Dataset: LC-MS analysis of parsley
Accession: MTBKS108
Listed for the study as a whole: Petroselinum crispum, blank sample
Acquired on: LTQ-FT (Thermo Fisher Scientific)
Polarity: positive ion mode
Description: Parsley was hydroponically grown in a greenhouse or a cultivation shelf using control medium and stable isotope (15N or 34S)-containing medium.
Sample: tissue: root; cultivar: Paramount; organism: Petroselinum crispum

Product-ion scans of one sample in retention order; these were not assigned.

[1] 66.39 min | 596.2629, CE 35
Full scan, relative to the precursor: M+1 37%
564.2455 999
435.2172 519
489.2610 177
467.2429 171
521.3040 87
578.3873 62
266.9999 40

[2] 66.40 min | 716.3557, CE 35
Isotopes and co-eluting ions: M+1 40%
569.4025 999
587.4266 81
641.4926 54
409.3978 48
698.4918 34

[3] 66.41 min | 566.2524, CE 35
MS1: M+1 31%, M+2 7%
548.3011 999
306.0521 675
324.0444 592
549.3719 301
522.3481 298
419.3170 224
437.1625 150
401.2372 141
177.0123 118
523.4265 110
288.0701 104
473.1729 96
520.2535 95
404.2084 92
307.0774 83
274.1251 75
275.2870 70
325.1669 69
316.2232 59
273.1577 58
420.3467 57
370.1116 57
179.0310 53
491.4115 51
521.4763 46
557.4145 41
388.4313 38
504.3651 37

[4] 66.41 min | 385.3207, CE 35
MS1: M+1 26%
326.3199 999
327.2970 449
188.0829 161
176.0471 63
189.1315 31

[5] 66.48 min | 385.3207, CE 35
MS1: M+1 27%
326.2946 999
188.1659 133
176.0827 54

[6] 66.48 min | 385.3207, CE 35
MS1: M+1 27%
326.3369 999
327.2918 300
188.1233 139
176.0610 61

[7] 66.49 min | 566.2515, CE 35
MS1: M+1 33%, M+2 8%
548.2991 999
306.0815 779
324.0201 717
522.3201 474
419.2518 339
549.3909 336
437.1984 260
401.2785 144
177.0308 143
523.3433 142
473.2690 135
420.3227 122
288.0856 114
520.2795 103
404.2283 95
491.2265 82
307.1119 81
325.1153 75
179.0435 67
316.2502 66
273.2600 62
274.2465 57
557.5732 54
474.4279 51
275.2393 48
438.3395 45
521.1944 43
492.3109 43

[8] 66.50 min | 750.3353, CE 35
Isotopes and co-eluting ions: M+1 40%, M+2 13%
603.3862 999
621.3993 114
475.4801 44
379.1606 33

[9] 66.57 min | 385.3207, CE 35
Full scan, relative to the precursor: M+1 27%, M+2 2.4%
326.2964 999
188.0830 126
176.0725 47

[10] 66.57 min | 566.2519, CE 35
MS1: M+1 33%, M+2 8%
306.0585 999
548.2652 905
324.0278 663
419.3084 392
522.3704 304
176.9195 205
401.2345 169
288.0305 119
437.3261 119
473.3246 115
404.2779 105
271.0911 92
520.3207 89
316.1634 82
275.2216 68
491.2620 65
272.1166 62
530.3487 57
521.7449 57
274.2073 54
273.1077 52
436.3790 48
179.0443 47
504.2962 45
434.0672 38
557.3959 34
490.1114 34
233.0984 31

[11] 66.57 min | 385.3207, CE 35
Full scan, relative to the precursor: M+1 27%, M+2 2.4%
326.3242 999
327.3057 357
188.1182 136
176.1187 70

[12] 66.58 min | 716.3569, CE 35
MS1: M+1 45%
569.3918 999
587.2572 83
641.4581 57
409.4216 51

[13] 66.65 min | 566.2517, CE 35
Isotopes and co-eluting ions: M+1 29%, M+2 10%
306.1611 999
522.2928 762
548.3287 758
324.1091 751
419.1580 429
177.0034 269
437.1915 172
288.1498 167
473.2832 143
271.0706 122
547.5555 117
404.2773 109
318.3661 105
401.2142 105
316.2469 86
491.2139 85
272.0590 75
530.3688 71
179.0661 70
317.2671 68
274.1151 65
388.2698 56
275.2612 50
492.2505 46
273.1597 45
520.2896 44
556.8536 43
466.3136 38

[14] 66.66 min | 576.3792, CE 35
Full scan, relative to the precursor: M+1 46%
329.3071 999
177.0565 863
248.1405 418
331.3330 189
400.4438 169
300.2654 121
558.3955 97
411.4709 52
305.1156 49
314.3100 48
436.3375 47
548.5212 46
234.2461 43
327.3900 43
246.1011 41
467.3704 36
507.2878 35
493.4128 35
561.5244 35
534.2557 34
313.2693 31
547.4055 31
464.3913 30

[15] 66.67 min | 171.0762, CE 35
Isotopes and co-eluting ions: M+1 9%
129.9538 999
89.0059 511
153.0740 393
129.0895 151
143.0095 137
154.1177 67
156.1207 64
111.0687 63
126.1055 57
109.0517 49
72.0326 41
124.9557 41
112.9026 40

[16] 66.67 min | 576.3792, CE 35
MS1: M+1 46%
329.3501 999
177.0355 936
248.1139 374
328.3784 173
331.3414 138
312.2791 134
300.3286 132
400.4551 115
559.4745 102
313.3356 75
178.1489 66
558.4525 65
411.1850 50
332.3206 50
272.2794 44
286.3275 44
249.1350 43
383.3899 42
401.4623 42
303.3497 40
234.2177 38
229.0966 37
305.3753 35
534.3965 32
314.2403 30

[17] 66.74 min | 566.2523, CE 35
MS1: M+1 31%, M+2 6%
522.3778 999
306.0866 835
548.3124 785
324.0665 636
176.9445 326
419.2725 248
317.2719 206
401.2330 135
288.1627 132
248.2563 111
491.1728 103
473.3257 99
271.1384 99
316.2365 89
249.1763 84
437.1866 80
178.0103 70
274.2130 64
404.4050 64
466.3690 59
275.3197 57
521.7586 56
289.3322 54
272.0957 53
447.3558 51
179.0964 50
492.3894 47
530.4632 37

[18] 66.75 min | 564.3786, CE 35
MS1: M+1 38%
317.3084 999
177.0762 767
248.0725 557
300.2582 260
388.3857 215
288.2604 184
424.2878 145
481.5052 95
411.2726 93
318.2910 84
425.3564 79
546.3864 78
489.2109 75
435.1888 70
371.4257 62
246.2272 61
319.2901 60
549.5788 55
547.5491 51
286.3434 46
303.1932 45
545.5132 43
305.3228 41
417.3779 41
493.4933 40
467.3607 38
331.2884 37

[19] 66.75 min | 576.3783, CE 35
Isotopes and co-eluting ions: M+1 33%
329.3864 999
177.0027 843
248.2212 315
312.2510 229
331.3851 216
328.3704 139
400.4490 124
558.5350 123
300.1841 112
286.3553 104
330.3878 69
305.2850 68
382.2253 60
411.3067 45
246.2660 45
327.1926 44
303.3092 41
465.4787 36
436.3627 36
557.6124 34
507.4092 34
548.5024 33
217.0436 32
534.4548 31
493.7684 31
559.5460 31

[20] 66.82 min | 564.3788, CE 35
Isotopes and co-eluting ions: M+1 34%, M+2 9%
317.2979 999
177.0034 702
248.2404 511
300.2888 253
288.2728 181
424.3480 138
481.5848 89
546.4865 86
318.3195 82
425.2809 81
246.2726 73
403.4157 63
549.5670 58
274.2764 52
489.2824 49
301.2798 48
387.8513 46
493.4699 45
411.3438 45
260.2840 35
286.2742 34
435.2316 32
547.4903 31
303.3052 31

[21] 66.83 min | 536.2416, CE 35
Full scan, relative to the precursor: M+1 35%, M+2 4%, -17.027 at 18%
389.2774 999
407.1567 95
461.2902 79

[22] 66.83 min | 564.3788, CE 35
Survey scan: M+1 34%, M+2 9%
317.2412 999
177.0037 670
248.1272 430
271.1163 265
300.2888 229
318.3765 224
288.2999 197
433.2137 132
424.2996 116
249.1877 86
425.3504 82
301.2613 79
178.1535 76
246.2686 63
481.4203 63
371.3725 55
303.3397 55
305.2424 55
387.8295 51
546.4586 50
493.2715 49
547.4357 44
411.2946 38
289.2922 37
372.4261 34
549.4076 33
490.3488 32
548.6418 32

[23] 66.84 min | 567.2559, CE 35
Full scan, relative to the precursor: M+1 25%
522.3504 999
548.3198 528
306.0807 358
324.0590 343
523.4258 310
549.2885 199
419.2685 191
176.9891 143
401.3618 104
491.2416 96
404.2465 82
473.3364 76
318.3251 66
557.5138 64
307.1267 62
275.2169 60
274.1284 57
420.3897 57
273.1813 56
179.0819 51
437.2686 50
447.3522 50
288.2100 49
492.4145 42
325.1265 41
316.2431 39
466.3858 39
178.0962 37

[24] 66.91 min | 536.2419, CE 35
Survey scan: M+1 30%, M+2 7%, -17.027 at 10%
389.2772 999
407.1508 88
461.2584 88

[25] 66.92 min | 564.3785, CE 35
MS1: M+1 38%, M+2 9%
317.3060 999
176.9850 852
248.1268 558
300.1936 327
288.2784 213
489.3281 169
424.2803 152
546.4762 149
387.9580 100
403.3820 92
481.5853 87
435.4342 84
274.2123 73
318.1932 71
425.3499 62
246.0906 57
305.3169 55
518.3069 52
412.3892 50
411.3467 47
386.2849 47
545.7797 45
260.2540 43
417.2675 43
301.2748 42
303.3179 41
547.4755 37
549.4337 37

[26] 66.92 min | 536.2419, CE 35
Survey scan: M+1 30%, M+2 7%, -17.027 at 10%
389.2967 999
390.2565 898
407.1207 125
461.2983 75
408.2069 74
462.3132 58
519.3914 34

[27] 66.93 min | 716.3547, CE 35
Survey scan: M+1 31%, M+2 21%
569.4740 999
587.2433 92
641.5190 72
409.2947 55
484.3190 41
698.3362 33

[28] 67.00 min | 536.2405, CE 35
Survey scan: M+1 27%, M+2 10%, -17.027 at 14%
389.2687 999
407.1317 94
461.2338 91
518.2823 34

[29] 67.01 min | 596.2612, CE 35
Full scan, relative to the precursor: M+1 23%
564.2236 999
578.3392 60
435.2552 59
577.3447 39
489.2602 33

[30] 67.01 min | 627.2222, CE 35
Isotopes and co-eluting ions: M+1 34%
609.3964 999
497.3841 850
608.4649 762
443.2290 682
562.3340 574
461.2228 499
365.0747 484
553.5246 475
496.4757 357
594.1993 356
551.5339 355
585.4975 350
504.2881 289
480.3262 284
409.2969 273
488.5511 272
535.5396 264
524.8420 255
589.0876 247
431.9171 245
503.5210 231
452.3512 223
579.7460 207
590.8212 207
505.4366 200
607.3997 196
459.3441 193
507.1923 185

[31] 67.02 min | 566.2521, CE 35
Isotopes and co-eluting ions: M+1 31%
548.3160 999
549.3619 788
522.4838 482
419.2194 480
324.0312 475
306.0638 419
401.3314 259
404.2307 194
307.2093 192
274.1588 184
177.0133 165
420.3002 155
523.4330 136
493.2927 122
275.2178 110
437.2698 109
557.7151 105
405.4020 98
325.0677 96
179.0828 89
233.0730 81
273.0867 77
531.7214 75
316.2658 71
473.4245 71
402.4188 67
288.1817 62
215.0253 58

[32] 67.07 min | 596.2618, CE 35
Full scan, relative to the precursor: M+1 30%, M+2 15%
564.2592 999
435.3111 43
578.3809 41

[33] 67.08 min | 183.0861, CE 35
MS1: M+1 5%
165.0576 999
146.9825 613
129.0319 122
141.9568 40
68.9242 39
111.0476 33
99.0241 30

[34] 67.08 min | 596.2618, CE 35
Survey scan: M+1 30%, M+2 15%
564.2449 999
565.3532 407
578.3871 48

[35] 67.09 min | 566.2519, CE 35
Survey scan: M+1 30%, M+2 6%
548.3475 999
549.3010 464
306.0736 344
419.3247 228
324.0600 209
401.2231 167
522.2653 155
404.3413 120
437.1890 113
274.1645 109
420.2711 107
557.5544 106
402.3502 105
473.3101 103
275.1996 94
531.1801 92
179.0539 88
273.1214 85
316.2579 79
307.1626 69
317.3293 66
325.1354 66
176.9960 65
491.4542 56
405.4400 54
474.4932 53
523.3658 46
318.3358 46

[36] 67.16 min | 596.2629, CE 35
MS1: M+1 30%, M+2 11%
564.2523 999
435.3532 41
578.4070 37

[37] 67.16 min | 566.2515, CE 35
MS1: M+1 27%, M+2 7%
548.2368 999
306.0743 437
324.0682 387
419.1984 340
271.1020 178
473.3148 176
404.2891 175
401.2845 172
437.3054 140
556.7360 114
275.2696 111
491.4129 109
177.0112 101
434.1382 93
316.3727 87
272.0732 83
273.1559 79
436.4230 79
522.4622 74
274.2928 70
288.1789 65
179.1276 55
530.5187 54
233.1385 53
490.3272 49
215.0865 46
520.4446 45
500.9175 43

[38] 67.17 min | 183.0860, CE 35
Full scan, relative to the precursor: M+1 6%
164.9728 999
146.9818 604
128.9406 103
69.0082 44
141.9911 38
111.0231 32
99.0245 31

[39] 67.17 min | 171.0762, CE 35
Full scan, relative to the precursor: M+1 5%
129.9811 999
89.0547 485
153.0548 417
143.0175 195
110.9325 86
109.0996 82
156.0141 78
71.9845 74
126.0629 68
125.1011 66
113.0270 63
154.0936 51
135.0603 31

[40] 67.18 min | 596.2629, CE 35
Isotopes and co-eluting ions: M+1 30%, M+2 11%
564.2468 999
565.3437 402
578.3782 43
435.3060 35

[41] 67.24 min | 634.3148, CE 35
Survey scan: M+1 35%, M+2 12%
505.2619 999
359.2540 804
402.2554 240
209.0815 130
488.2642 122
385.2579 101
559.3928 98
274.1751 51
313.1835 48
413.3710 44
616.3349 44
235.2169 31

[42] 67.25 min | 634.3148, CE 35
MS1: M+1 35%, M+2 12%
505.2784 999
359.2506 735
506.3258 221
402.2332 193
360.2894 152
488.2911 105
385.2540 95
208.9977 89
559.3007 67
274.1227 55
313.1819 49
413.3113 39
235.0828 32

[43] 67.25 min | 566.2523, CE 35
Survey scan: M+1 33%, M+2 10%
548.2689 999
306.1616 425
324.1033 298
419.2929 279
401.2922 191
404.0773 133
437.2343 119
271.1586 117
436.2625 108
473.4069 104
179.1325 98
272.1490 96
434.0204 95
273.1472 93
556.8061 88
491.3773 85
316.1912 83
176.9297 74
521.7949 66
490.1767 58
233.0812 57
274.1374 57
288.2307 54
492.3732 51
275.2456 48
522.4863 47
241.2768 45
418.3987 44

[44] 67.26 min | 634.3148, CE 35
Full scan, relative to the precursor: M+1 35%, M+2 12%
506.3290 999
360.2545 607
359.2388 342
507.2724 282
505.4034 267
403.2938 182
361.3596 133
489.3955 110
402.3100 90
560.3617 86
208.9735 85
386.3506 81
404.2974 49
561.4117 47
385.1910 41
210.0795 41
617.4184 34

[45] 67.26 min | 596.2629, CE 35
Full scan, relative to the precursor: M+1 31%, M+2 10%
564.2299 999
565.3283 308
578.4345 51

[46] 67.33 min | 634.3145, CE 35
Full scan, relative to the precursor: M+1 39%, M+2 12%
505.2429 999
359.2120 882
402.1652 207
559.4443 136
209.1365 130
488.4069 117
385.3725 111
413.3426 49
274.1816 44
313.2090 38
616.4391 35
207.0885 34
235.1081 31
303.1909 31

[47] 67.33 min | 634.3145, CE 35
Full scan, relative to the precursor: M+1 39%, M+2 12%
505.2484 999
359.2179 704
506.2650 211
402.1751 164
360.2703 131
488.2136 118
209.0823 88
559.3619 76
385.3569 72
274.1512 53
403.1555 40
313.2072 40

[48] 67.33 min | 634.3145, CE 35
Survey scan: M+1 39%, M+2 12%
506.2759 999
360.2325 587
359.1975 346
505.4557 338
507.3819 222
403.1891 189
361.3050 168
489.2712 113
209.0587 102
560.3679 97
386.2521 86
402.1666 70
617.4213 52
210.1285 45
414.3231 38
404.2745 38
313.1233 36
385.2312 35
274.1713 34
488.4262 33
314.1691 32

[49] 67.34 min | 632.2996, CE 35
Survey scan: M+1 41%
382.3145 999
485.2463 724
295.1541 580
503.3578 325
356.2145 303
400.3190 261
557.3633 225
384.3698 190
357.2630 155
299.0161 113
307.1304 106
349.2065 103
373.2245 95
417.2870 92
323.2673 81
333.0461 77
204.1269 76
614.5003 65
300.1555 65
416.4280 62
335.1586 61
196.0007 59
613.3305 58
321.1829 56
361.1621 55
311.1354 52
326.2430 46
429.3703 42

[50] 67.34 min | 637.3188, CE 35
507.2796 999
361.2236 630
506.4764 339
360.2689 262
508.3531 194
359.2486 187
404.2601 174
490.4470 128
561.3215 125
505.3386 106
362.2706 100
387.2944 90
211.0650 86
403.2979 82
489.5082 50
274.1284 50
209.0662 49
415.2410 44
402.1600 36
265.2166 35
619.3160 34
210.1100 33
315.0562 32
386.2510 30

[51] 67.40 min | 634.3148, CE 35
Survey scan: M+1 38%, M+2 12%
505.2758 999
359.2189 832
402.2800 210
209.0021 131
385.2077 110
488.3288 101
559.4786 93
437.1893 39
616.3843 36
313.2082 35
413.2043 35
223.0955 34
207.1519 31
617.4041 30
